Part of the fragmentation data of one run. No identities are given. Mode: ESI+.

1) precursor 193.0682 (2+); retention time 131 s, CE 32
mz,Relative
56.0498,0.24
61.0108,0.05
84.9596,0.04
88.0216,0.15
128.9860,0.05
136.0619,1.00
137.0638,0.04
170.0654,0.61
170.5663,0.08
284.0811,0.12

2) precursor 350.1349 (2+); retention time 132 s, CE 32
mz,Relative
84.0807,0.17
226.1017,0.35
226.5968,0.20
235.1090,0.13
283.6155,0.49
284.1110,0.36
292.6209,0.55
293.1241,0.12
341.6222,0.17
350.1356,1.00

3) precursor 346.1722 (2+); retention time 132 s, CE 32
mz,Relative
72.0809,0.25
127.0874,0.12
142.0863,0.15
187.1082,1.00
215.1038,0.16
280.1122,0.09
310.1185,0.11
328.1284,0.34
390.2072,0.16
477.2425,0.65

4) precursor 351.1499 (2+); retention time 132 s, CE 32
mz,Relative
84.0445,1.00
84.0809,0.39
88.0398,0.25
110.0715,0.84
129.1022,0.25
226.6041,0.24
284.1164,0.42
284.6081,0.23
293.1234,0.42
404.2146,0.22

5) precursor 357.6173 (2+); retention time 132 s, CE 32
mz,Relative
70.0290,0.41
72.0811,0.25
84.0808,0.69
129.1020,0.33
291.6031,0.45
294.0987,0.26
300.6076,1.00
322.0912,0.38
340.1010,0.62
349.1155,0.41

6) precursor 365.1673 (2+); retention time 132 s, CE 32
mz,Relative
70.0288,0.10
70.0652,1.00
87.0553,0.50
88.0394,0.29
116.0707,0.71
129.1392,0.10
184.0724,0.10
348.6383,0.09
386.2055,0.12
501.2408,0.31

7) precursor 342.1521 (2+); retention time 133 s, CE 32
mz,Relative
72.0810,0.38
84.0812,0.15
101.0714,0.16
129.1025,0.37
239.1517,0.14
240.1362,0.18
262.1431,0.13
333.6394,0.12
342.1522,1.00
661.3160,0.29

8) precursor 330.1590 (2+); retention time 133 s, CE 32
mz,Relative
70.0288,0.26
72.0808,0.43
129.1024,0.72
166.1140,0.20
226.1184,0.26
230.6343,0.25
240.1342,0.22
308.1642,1.00
308.6645,0.28
373.1729,0.25

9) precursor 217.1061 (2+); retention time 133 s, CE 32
mz,Relative
84.0445,0.42
85.0285,1.00
116.0708,0.37
155.0013,0.24
159.0653,0.25
170.9149,0.19
173.0122,0.22
188.9239,0.19
191.0234,0.18
217.1056,0.33

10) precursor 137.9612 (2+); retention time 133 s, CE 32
mz,Relative
68.0493,0.02
68.9970,0.03
69.0336,0.26
82.0649,0.11
96.0444,1.00
97.0285,0.10
97.0403,0.02
110.0587,0.11
121.0274,0.07
121.0655,0.03

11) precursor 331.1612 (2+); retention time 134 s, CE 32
mz,Relative
70.0288,0.42
72.0808,0.71
84.0809,0.21
129.1023,1.00
145.0612,0.21
226.1188,0.40
239.1501,0.26
240.1344,0.26
262.1388,0.24
373.1718,0.36

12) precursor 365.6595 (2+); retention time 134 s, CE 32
mz,Relative
70.0289,0.16
70.0653,1.00
87.0554,0.54
88.0395,0.29
116.0706,0.74
185.0547,0.11
255.1084,0.11
386.2139,0.14
501.2424,0.26
616.2593,0.11

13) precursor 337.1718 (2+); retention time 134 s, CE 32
mz,Relative
70.0654,0.12
112.0875,0.07
114.1038,0.15
173.1404,0.06
198.1133,0.06
203.1508,0.07
247.1422,0.08
264.0693,0.07
319.1599,0.20
337.1728,1.00

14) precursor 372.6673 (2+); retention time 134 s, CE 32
mz,Relative
70.0653,0.33
84.0447,0.13
84.0811,0.33
110.0716,0.15
116.0706,0.21
120.0810,0.83
129.1025,1.00
239.1513,0.19
240.1342,0.31
447.9008,0.13

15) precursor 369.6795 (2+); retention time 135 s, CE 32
mz,Relative
84.0447,0.66
84.0810,0.96
110.0718,0.65
129.1026,0.61
130.0505,0.61
130.0858,0.58
147.0774,0.60
147.1149,0.68
213.1225,0.37
234.1084,1.00

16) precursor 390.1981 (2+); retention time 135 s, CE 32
mz,Relative
83.0604,0.12
84.0809,0.20
128.0826,0.06
129.1024,1.00
222.1237,0.10
239.1504,0.46
240.1345,0.41
262.1394,0.07
372.1881,0.50
373.1720,0.55

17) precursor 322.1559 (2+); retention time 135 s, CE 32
mz,Relative
70.0287,0.20
72.0809,0.35
84.0810,0.21
127.0507,0.29
129.1024,0.71
215.9955,0.31
226.1187,1.00
239.1506,0.14
240.1335,0.25
373.1717,0.37

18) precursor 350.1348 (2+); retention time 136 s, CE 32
mz,Relative
84.0810,0.16
226.1029,0.35
226.5966,0.17
247.1067,0.12
283.6161,0.43
284.1102,0.39
292.6214,0.60
293.1237,0.16
341.6231,0.15
350.1346,1.00

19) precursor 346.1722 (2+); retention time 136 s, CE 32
mz,Relative
72.0809,0.20
127.0869,0.11
142.0864,0.13
187.1080,1.00
215.1031,0.11
216.0998,0.07
328.1288,0.18
390.2110,0.13
477.2418,0.52
478.2463,0.10

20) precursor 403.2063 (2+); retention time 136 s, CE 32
mz,Relative
74.0601,0.71
84.0446,0.76
84.0807,0.44
119.0813,0.55
129.1018,0.41
130.0502,0.77
147.0768,1.00
230.1142,0.39
403.2080,0.55
576.2963,0.47

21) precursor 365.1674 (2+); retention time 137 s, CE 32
mz,Relative
70.0653,1.00
84.0445,0.98
84.0807,0.35
87.0554,0.55
88.0394,0.33
110.0715,0.61
116.0706,0.67
181.0614,0.27
424.6909,0.34
501.2411,0.40

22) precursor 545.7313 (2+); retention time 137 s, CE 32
mz,Relative
84.0445,0.14
84.0809,0.21
101.0710,0.11
110.0715,0.38
129.1024,0.24
195.0876,0.15
276.1550,0.10
472.2048,0.16
536.7267,0.09
545.7319,1.00

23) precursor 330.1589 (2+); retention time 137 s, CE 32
mz,Relative
70.0653,0.20
72.0812,0.19
84.0446,0.13
129.1026,0.32
166.1143,0.15
175.1204,0.17
230.6356,0.20
286.6448,0.13
308.1637,1.00
308.6654,0.29

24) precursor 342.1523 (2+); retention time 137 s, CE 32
mz,Relative
72.0814,0.45
84.0812,0.30
104.1069,1.00
110.0718,0.32
129.1027,0.64
158.0663,0.25
184.0733,0.27
241.0954,0.27
641.3176,0.25
661.3063,0.39

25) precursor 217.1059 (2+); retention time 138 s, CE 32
mz,Relative
84.0446,1.00
116.0708,0.96
130.9801,0.26
170.9138,0.48
171.0138,0.34
175.1195,0.30
188.9238,0.44
202.9638,0.37
217.1073,0.96
286.1495,0.44

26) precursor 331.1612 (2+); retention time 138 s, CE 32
mz,Relative
70.0288,0.40
72.0809,0.60
84.0807,0.21
129.1024,1.00
145.0614,0.19
226.1186,0.42
239.1501,0.21
240.1353,0.29
372.1908,0.19
373.1696,0.33

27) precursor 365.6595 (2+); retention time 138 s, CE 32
mz,Relative
70.0290,0.25
70.0653,1.00
84.0443,0.26
87.0553,0.58
88.0394,0.28
110.0716,0.17
116.0706,0.72
185.0557,0.27
386.2157,0.14
501.2402,0.40

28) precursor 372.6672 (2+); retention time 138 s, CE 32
mz,Relative
70.0653,1.00
87.0554,0.34
88.0394,0.24
116.0706,0.65
120.0809,0.36
129.1018,0.22
216.0977,0.20
326.1244,0.17
355.6429,0.23
501.2436,0.32

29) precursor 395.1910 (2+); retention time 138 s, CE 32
mz,Relative
72.0809,0.14
84.0446,0.35
84.0810,0.35
110.0718,0.17
120.0809,1.00
129.1022,0.68
240.1353,0.19
262.1397,0.14
337.1505,0.28
373.1688,0.16

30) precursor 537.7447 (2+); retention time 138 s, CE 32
mz,Relative
84.0447,0.52
84.0808,0.38
101.0709,0.45
110.0716,0.29
129.1023,0.98
186.1237,0.28
445.2426,0.45
528.7382,1.00
529.2376,0.55
537.7408,0.46

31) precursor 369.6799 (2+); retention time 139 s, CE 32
mz,Relative
74.0599,0.33
84.0444,0.97
84.0807,1.00
110.0714,0.90
129.1026,0.96
130.0506,0.47
130.0872,0.40
147.0765,0.41
147.1162,0.51
234.1099,0.62

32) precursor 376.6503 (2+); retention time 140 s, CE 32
mz,Relative
70.0648,0.09
84.0444,0.31
84.0809,0.17
110.0713,0.11
129.1024,0.11
252.0560,0.10
328.1254,0.16
368.1373,0.09
376.6499,1.00
501.2385,0.13

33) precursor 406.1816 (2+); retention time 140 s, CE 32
mz,Relative
72.0809,0.12
84.0445,0.35
84.0809,0.18
102.0551,0.26
110.0715,0.14
129.1021,0.31
337.1519,0.13
397.1759,0.59
397.6730,0.24
406.1847,1.00

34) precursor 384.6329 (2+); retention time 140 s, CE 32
mz,Relative
70.0652,0.49
84.0445,0.40
110.0713,0.31
254.1252,0.58
327.1015,0.32
336.1108,0.24
366.6244,0.42
375.6281,1.00
376.1284,0.41
384.6328,0.73

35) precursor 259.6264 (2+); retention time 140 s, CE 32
mz,Relative
84.0809,0.91
86.0966,0.77
110.0723,0.55
146.0275,0.53
158.1178,0.49
159.1214,0.88
211.1155,0.34
213.1309,1.00
231.1420,0.35
243.1073,0.42

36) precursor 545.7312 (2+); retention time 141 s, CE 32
mz,Relative
84.0443,0.12
84.0809,0.18
101.0712,0.13
110.0715,1.00
129.1025,0.32
209.1398,0.17
237.1348,0.10
472.2048,0.14
545.7327,0.80
700.8132,0.14

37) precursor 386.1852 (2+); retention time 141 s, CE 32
mz,Relative
72.0809,0.43
84.0445,0.41
84.0809,0.37
129.1023,1.00
239.1503,0.24
240.1340,0.36
262.1399,0.32
336.1665,0.24
337.1508,0.73
373.1723,0.37

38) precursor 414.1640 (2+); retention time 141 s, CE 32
mz,Relative
84.0810,0.25
283.1214,0.26
338.6400,0.48
339.1339,0.49
347.6452,0.69
348.1431,0.20
396.6445,0.21
405.1590,1.00
405.6558,0.45
414.1613,0.80

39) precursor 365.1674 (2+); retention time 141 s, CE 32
mz,Relative
70.0291,0.23
70.0653,1.00
84.0446,0.19
87.0553,0.57
88.0394,0.28
116.0706,0.79
185.0559,0.33
386.2102,0.15
501.2409,0.50
616.2631,0.15

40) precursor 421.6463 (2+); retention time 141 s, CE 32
mz,Relative
84.0446,0.87
84.0809,1.00
102.0550,0.57
110.0719,0.43
129.0668,0.61
129.1021,0.65
340.1116,0.53
370.6182,0.46
404.1375,0.49
413.1453,0.90

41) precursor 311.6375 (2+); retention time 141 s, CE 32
mz,Relative
60.0446,0.24
106.0498,0.25
130.0502,0.43
131.0538,0.23
136.0758,0.87
137.0792,0.88
147.0764,1.00
148.0796,0.57
187.1077,0.50
294.1166,0.19

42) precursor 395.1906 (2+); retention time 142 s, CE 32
mz,Relative
72.0810,0.27
84.0444,0.57
84.0811,0.32
102.0551,0.28
129.1024,1.00
226.0769,0.26
240.1348,0.36
262.1392,0.35
337.1512,0.69
373.1724,0.39

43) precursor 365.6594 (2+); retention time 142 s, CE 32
mz,Relative
70.0290,0.27
70.0653,1.00
87.0553,0.60
88.0395,0.28
116.0707,0.73
185.0559,0.36
255.1096,0.10
386.2102,0.13
501.2409,0.38
616.2678,0.14

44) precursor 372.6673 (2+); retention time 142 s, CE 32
mz,Relative
70.0653,1.00
87.0554,0.40
88.0395,0.27
102.0551,0.14
116.0707,0.79
129.1022,0.14
216.0973,0.20
326.1241,0.18
355.6410,0.25
501.2413,0.34

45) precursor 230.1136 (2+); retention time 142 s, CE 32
mz,Relative
82.0651,0.27
84.0445,0.48
110.0601,1.00
128.0709,0.28
156.5871,0.78
165.5927,0.25
175.1192,0.53
196.0605,0.24
286.1507,0.34
304.1608,0.29

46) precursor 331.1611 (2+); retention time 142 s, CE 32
mz,Relative
70.0289,0.40
72.0809,0.69
84.0808,0.25
129.1024,1.00
145.0611,0.19
226.1189,0.38
239.1506,0.24
240.1339,0.31
262.1393,0.22
373.1726,0.36

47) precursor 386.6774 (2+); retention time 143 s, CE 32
mz,Relative
72.0809,0.42
84.0445,0.42
84.0808,0.35
129.1023,1.00
239.1500,0.21
240.1341,0.33
262.1399,0.33
336.1669,0.22
337.1509,0.71
373.1722,0.34

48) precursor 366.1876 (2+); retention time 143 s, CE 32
mz,Relative
70.0289,0.29
70.0653,1.00
87.0554,0.66
88.0396,0.29
116.0707,0.78
185.0554,0.33
255.1078,0.14
386.2129,0.15
501.2408,0.41
616.2647,0.13

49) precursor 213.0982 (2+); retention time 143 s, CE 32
mz,Relative
84.0807,0.06
88.0754,0.07
110.0714,1.00
122.0710,0.06
156.0770,0.48
167.0936,0.16
178.0612,0.10
183.9122,0.10
195.0869,0.22
196.0591,0.18

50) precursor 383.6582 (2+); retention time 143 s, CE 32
mz,Relative
70.0652,0.08
72.0805,0.04
110.0709,0.05
335.1303,0.12
335.6334,0.03
375.1400,0.05
381.1040,0.04
383.6583,1.00
386.2141,0.05
744.3252,0.05

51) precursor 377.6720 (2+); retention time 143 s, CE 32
mz,Relative
72.0808,0.46
84.0445,0.44
84.0810,0.51
88.0396,0.19
110.0718,0.32
129.1022,1.00
226.1221,0.19
240.1345,0.31
337.1507,0.81
373.1717,0.35

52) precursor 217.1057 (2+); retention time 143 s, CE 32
mz,Relative
74.0599,0.22
84.0444,0.99
116.0706,1.00
170.9139,0.41
175.1186,0.25
186.9687,0.26
188.9227,0.36
202.9640,0.48
217.1074,0.85
286.1505,0.39

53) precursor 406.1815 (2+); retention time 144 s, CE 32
mz,Relative
72.0810,0.14
84.0446,0.29
84.0811,0.16
102.0547,0.27
110.0718,0.18
129.1023,0.24
337.1516,0.12
397.1758,0.64
397.6716,0.33
406.1862,1.00

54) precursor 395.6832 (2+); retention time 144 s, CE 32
mz,Relative
72.0809,0.43
84.0444,0.65
84.0809,0.40
102.0551,0.29
129.1024,1.00
226.0789,0.29
240.1328,0.35
262.1391,0.38
337.1515,0.62
373.1736,0.39

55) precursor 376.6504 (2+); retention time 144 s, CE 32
mz,Relative
60.0446,0.08
84.0445,0.36
84.0809,0.23
86.0965,0.19
102.0553,0.11
110.0714,1.00
129.1021,0.19
143.1180,0.23
195.0873,0.11
376.6506,0.40

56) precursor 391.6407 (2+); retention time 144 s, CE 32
mz,Relative
70.0652,0.24
84.0446,0.23
110.0715,0.39
149.0232,0.31
254.1251,0.38
276.5971,0.21
299.0672,0.24
382.6350,0.59
383.1314,0.25
391.6406,1.00

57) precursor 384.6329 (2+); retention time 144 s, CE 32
mz,Relative
70.0654,0.53
110.0719,0.27
196.0600,0.28
254.1254,0.52
335.6262,0.31
336.1078,0.28
366.6220,0.47
367.1257,0.25
375.6303,1.00
376.1311,0.41

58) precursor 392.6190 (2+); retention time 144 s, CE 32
mz,Relative
70.0291,0.41
70.0652,1.00
88.0394,0.83
110.0717,0.52
116.0707,0.55
133.0605,0.61
254.1254,0.72
383.1397,0.82
383.6275,0.62
540.2061,0.62

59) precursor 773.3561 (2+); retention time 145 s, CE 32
mz,Relative
110.0715,0.54
129.1025,0.05
187.1442,0.10
195.0879,0.07
225.0984,0.05
276.1555,0.06
352.1982,0.08
666.2912,0.12
764.3530,0.06
773.3566,1.00

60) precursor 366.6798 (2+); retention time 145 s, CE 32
mz,Relative
70.0289,0.28
70.0652,1.00
87.0554,0.59
102.0552,0.29
116.0708,0.68
141.0658,0.57
159.0765,0.70
187.0722,0.35
502.2441,0.41
546.2858,0.40

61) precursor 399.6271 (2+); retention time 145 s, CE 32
mz,Relative
70.0653,0.34
110.0716,0.40
130.0502,0.45
147.0766,1.00
148.0803,0.40
149.0809,0.35
152.0706,0.26
225.1135,0.33
342.0953,0.31
399.6217,0.61

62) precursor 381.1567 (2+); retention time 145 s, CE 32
mz,Relative
60.0447,0.17
70.0653,1.00
88.0395,0.21
110.0718,0.12
133.0608,0.35
163.0714,0.21
244.0932,0.27
260.1255,0.13
372.6705,0.15
502.1898,0.12

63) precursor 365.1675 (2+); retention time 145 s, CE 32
mz,Relative
70.0288,0.25
70.0652,1.00
87.0553,0.64
88.0392,0.23
116.0706,0.76
185.0556,0.33
255.1103,0.13
386.2091,0.15
501.2413,0.48
616.2603,0.16

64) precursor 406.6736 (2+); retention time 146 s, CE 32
mz,Relative
72.0808,0.26
84.0446,0.56
84.0806,0.20
101.0708,0.17
102.0550,0.41
129.1022,0.47
355.1625,0.23
397.6690,1.00
398.1706,0.27
406.6751,0.86

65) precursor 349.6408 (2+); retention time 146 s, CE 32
mz,Relative
70.0653,0.21
74.0598,0.28
84.0448,0.35
88.0391,0.25
110.0715,1.00
120.0653,0.18
136.0391,0.21
140.0350,0.18
221.1030,0.25
249.0994,0.30

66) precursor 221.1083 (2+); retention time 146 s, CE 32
mz,Relative
104.1076,0.12
110.0586,0.24
130.0653,0.15
156.5872,0.18
157.0754,0.23
158.0603,0.32
175.0869,1.00
175.1181,0.11
203.0805,0.30
286.1488,0.10

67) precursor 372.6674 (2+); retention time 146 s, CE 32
mz,Relative
70.0653,1.00
87.0553,0.38
88.0393,0.25
102.0553,0.15
116.0708,0.75
216.0979,0.20
226.0810,0.11
326.1241,0.13
355.6413,0.24
501.2385,0.37

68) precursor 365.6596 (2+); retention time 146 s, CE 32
mz,Relative
70.0288,0.22
70.0653,1.00
87.0555,0.58
88.0394,0.23
116.0708,0.73
185.0565,0.23
255.1080,0.13
386.2098,0.12
501.2405,0.37
616.2540,0.13

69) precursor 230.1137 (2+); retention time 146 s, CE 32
mz,Relative
82.0652,0.30
84.0446,0.48
86.0966,0.36
110.0601,1.00
128.0712,0.27
156.5867,0.80
175.1191,0.55
196.0599,0.24
286.1518,0.31
304.1605,0.26

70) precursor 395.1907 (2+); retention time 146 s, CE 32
mz,Relative
72.0809,0.59
84.0446,0.53
84.0809,0.27
129.1023,1.00
240.1349,0.38
262.1408,0.40
337.1499,0.40
355.1608,0.61
373.1716,0.47
390.1977,0.24

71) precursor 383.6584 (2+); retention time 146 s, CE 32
mz,Relative
56.0497,0.07
70.0653,0.07
72.0809,0.07
84.0445,0.22
84.0808,0.09
102.0554,0.07
110.0715,0.38
129.1026,0.07
335.1314,0.12
383.6580,1.00

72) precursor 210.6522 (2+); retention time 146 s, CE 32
mz,Relative
58.0655,0.10
84.0810,0.13
85.0760,0.26
112.1122,1.00
129.1388,0.36
162.0915,0.42
164.1072,0.52
165.0548,0.24
202.1393,0.17
208.0971,0.99

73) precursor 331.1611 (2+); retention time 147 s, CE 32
mz,Relative
70.0289,0.43
72.0809,0.66
84.0810,0.24
129.1025,1.00
145.0608,0.21
226.1189,0.39
239.1505,0.23
240.1346,0.33
262.1392,0.26
373.1738,0.38

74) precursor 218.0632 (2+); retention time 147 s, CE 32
mz,Relative
60.0809,0.11
84.0807,0.20
85.0285,1.00
107.0492,0.10
159.0653,0.38
180.5472,0.19
183.9117,0.11
189.5520,0.11
200.1289,0.07
203.0593,0.09

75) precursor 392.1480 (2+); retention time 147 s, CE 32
mz,Relative
70.0652,0.73
88.0394,0.65
110.0715,0.37
133.0609,0.74
254.1251,0.72
299.0655,0.39
382.6355,1.00
383.1328,0.61
383.6341,0.32
540.2040,0.68

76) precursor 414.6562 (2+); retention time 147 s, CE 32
mz,Relative
84.0443,0.36
84.0808,0.35
226.1036,0.33
283.6146,0.40
339.1353,0.42
348.1363,0.44
350.1361,0.39
405.6518,1.00
406.1504,0.39
414.6562,0.87

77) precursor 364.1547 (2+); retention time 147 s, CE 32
mz,Relative
70.0289,0.09
70.0652,1.00
84.0444,0.33
84.0811,0.10
87.0553,0.10
88.0395,0.28
102.0552,0.09
110.0718,0.19
116.0707,0.46
354.6542,0.11

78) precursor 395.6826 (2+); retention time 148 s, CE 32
mz,Relative
72.0807,0.60
84.0444,0.54
84.0810,0.32
102.0552,0.25
129.1023,1.00
240.1333,0.36
262.1399,0.42
337.1504,0.36
355.1598,0.59
373.1736,0.44

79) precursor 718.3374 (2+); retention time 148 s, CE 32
mz,Relative
110.0714,0.43
164.1183,0.10
209.1398,0.23
237.1347,0.12
532.3210,0.05
654.2903,0.05
709.3375,0.07
718.3398,1.00
784.4079,0.06
1199.5474,0.07

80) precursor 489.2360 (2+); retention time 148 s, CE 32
mz,Relative
70.0654,0.06
84.0444,0.05
110.0716,0.19
112.0869,0.05
173.0921,0.09
175.1196,0.13
187.1442,0.06
474.2309,0.29
474.7328,0.09
489.2371,1.00

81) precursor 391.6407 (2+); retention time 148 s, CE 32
mz,Relative
70.0652,0.28
84.0445,0.30
88.0393,0.26
110.0716,0.51
149.0235,0.35
254.1239,0.35
382.6343,0.65
383.1309,0.24
391.6407,1.00
540.2015,0.24

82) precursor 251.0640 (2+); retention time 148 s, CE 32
mz,Relative
70.0654,0.10
84.0448,0.07
135.0166,1.00
136.0763,0.08
139.0372,0.14
206.0933,0.11
216.0334,0.09
223.1113,0.11
229.0589,0.10
251.0625,0.65

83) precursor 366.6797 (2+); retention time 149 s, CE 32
mz,Relative
72.0810,0.32
84.0444,0.27
102.0550,0.35
124.0393,0.23
129.1024,0.24
141.0659,0.76
159.0766,1.00
187.0720,0.52
258.1447,0.22
546.2890,0.62

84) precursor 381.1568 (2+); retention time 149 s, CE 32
mz,Relative
70.0653,1.00
84.0444,0.33
88.0393,0.20
110.0715,0.36
133.0609,0.38
136.0756,0.44
147.0763,0.25
163.0715,0.21
244.0933,0.27
372.6694,0.64

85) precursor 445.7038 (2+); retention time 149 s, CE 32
mz,Relative
84.0445,0.43
84.0808,0.28
110.0714,0.65
129.1022,0.34
136.0758,0.69
195.0843,0.25
212.1028,0.21
436.6982,0.59
437.1922,1.00
437.6909,0.29

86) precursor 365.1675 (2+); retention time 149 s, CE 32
mz,Relative
70.0289,0.16
70.0653,1.00
84.0444,0.17
87.0554,0.42
88.0393,0.24
110.0715,0.14
116.0705,0.68
348.1430,0.11
386.2150,0.11
501.2419,0.25

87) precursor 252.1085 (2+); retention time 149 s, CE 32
mz,Relative
84.0444,0.09
110.0721,0.06
136.0757,0.08
163.0738,0.07
199.0944,0.06
206.0923,1.00
221.1026,0.08
235.5872,0.09
249.0979,0.07
286.1507,0.08

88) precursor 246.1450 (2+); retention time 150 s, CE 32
mz,Relative
84.0809,0.07
86.0964,0.20
126.0528,0.37
131.0577,0.12
143.0308,0.08
182.1177,0.27
186.1125,0.07
200.1281,1.00
218.1386,0.17
228.1234,0.50

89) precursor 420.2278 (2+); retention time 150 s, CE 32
mz,Relative
84.0446,0.12
85.0760,0.31
110.0715,0.44
112.1121,0.59
129.1387,0.59
156.0763,0.16
208.0972,0.15
213.2072,0.19
292.1654,1.00
351.6981,0.37

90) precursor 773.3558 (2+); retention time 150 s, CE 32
mz,Relative
110.0715,0.45
187.1445,0.08
225.0973,0.05
276.1545,0.05
352.1985,0.06
666.2946,0.12
666.7947,0.06
764.3544,0.06
764.8405,0.05
773.3483,1.00

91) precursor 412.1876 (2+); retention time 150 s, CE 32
mz,Relative
70.0286,0.28
72.0808,1.00
84.0444,0.46
84.0807,0.46
110.0714,0.90
129.1024,0.68
226.1184,0.39
370.1654,0.37
403.1851,0.34
412.1815,0.26

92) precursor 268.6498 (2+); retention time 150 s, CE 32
mz,Relative
84.0811,0.47
86.0962,0.47
110.0717,0.99
129.1022,0.58
172.0608,1.00
198.1126,0.47
230.1414,0.46
232.0810,0.47
250.0919,0.94
261.1549,0.67

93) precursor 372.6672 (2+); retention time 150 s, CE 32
mz,Relative
70.0653,1.00
87.0555,0.39
88.0393,0.29
102.0554,0.17
110.0714,0.18
116.0706,0.73
136.0763,0.19
355.6393,0.30
372.6674,0.47
501.2373,0.41

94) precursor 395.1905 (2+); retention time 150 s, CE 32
mz,Relative
72.0809,0.38
84.0444,0.56
84.0808,0.40
120.0808,0.57
129.1022,1.00
240.1347,0.37
262.1400,0.36
337.1514,0.52
355.1607,0.25
373.1729,0.39

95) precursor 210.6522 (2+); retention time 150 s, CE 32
mz,Relative
85.0757,0.27
112.1122,0.94
129.1387,0.33
156.0770,0.19
162.0917,0.41
164.1070,0.47
165.0541,0.25
202.1397,0.18
208.0972,1.00
229.0007,0.14

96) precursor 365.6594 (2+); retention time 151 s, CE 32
mz,Relative
70.0290,0.14
70.0652,1.00
84.0811,0.11
87.0553,0.49
88.0396,0.21
116.0706,0.64
129.1386,0.12
348.1400,0.10
386.2105,0.10
501.2376,0.23

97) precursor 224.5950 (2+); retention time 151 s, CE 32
mz,Relative
84.0444,0.26
110.0715,0.19
130.0497,0.15
151.5607,0.13
156.0768,0.41
202.0859,0.21
206.1026,0.25
208.0317,0.19
227.0413,1.00
228.0221,0.17

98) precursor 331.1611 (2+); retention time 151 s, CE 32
mz,Relative
70.0290,0.39
72.0809,0.66
84.0807,0.26
129.1023,1.00
226.1186,0.35
239.1497,0.22
240.1336,0.27
262.1405,0.24
372.1877,0.20
373.1722,0.34

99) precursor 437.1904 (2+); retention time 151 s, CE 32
mz,Relative
84.0445,0.31
84.0808,0.19
102.0551,0.12
110.0714,0.39
129.1021,0.20
136.0758,0.69
195.0845,0.18
276.1557,0.15
317.1534,0.13
437.1911,1.00

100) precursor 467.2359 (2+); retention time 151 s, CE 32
mz,Relative
84.0445,0.07
101.0709,0.07
110.0715,1.00
129.1024,0.07
155.0924,0.07
156.0767,0.26
337.1517,0.06
398.7110,0.11
467.2379,0.83
796.4083,0.06

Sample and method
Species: Homo sapiens
MS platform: Thermo Q Exactive HF-X Orbitrap
Study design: Pilot study testing the feasibility of untargeted metabolomics on human seminal plasma from a cohort on environmental effects on sperm and development. Samples are grouped by semen quality and live birth outcome, alongside NIST plasma reference material and pooled QC samples.
Material: seminal plasma
Birth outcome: Not-live birth
Clinical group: low semen quality
Run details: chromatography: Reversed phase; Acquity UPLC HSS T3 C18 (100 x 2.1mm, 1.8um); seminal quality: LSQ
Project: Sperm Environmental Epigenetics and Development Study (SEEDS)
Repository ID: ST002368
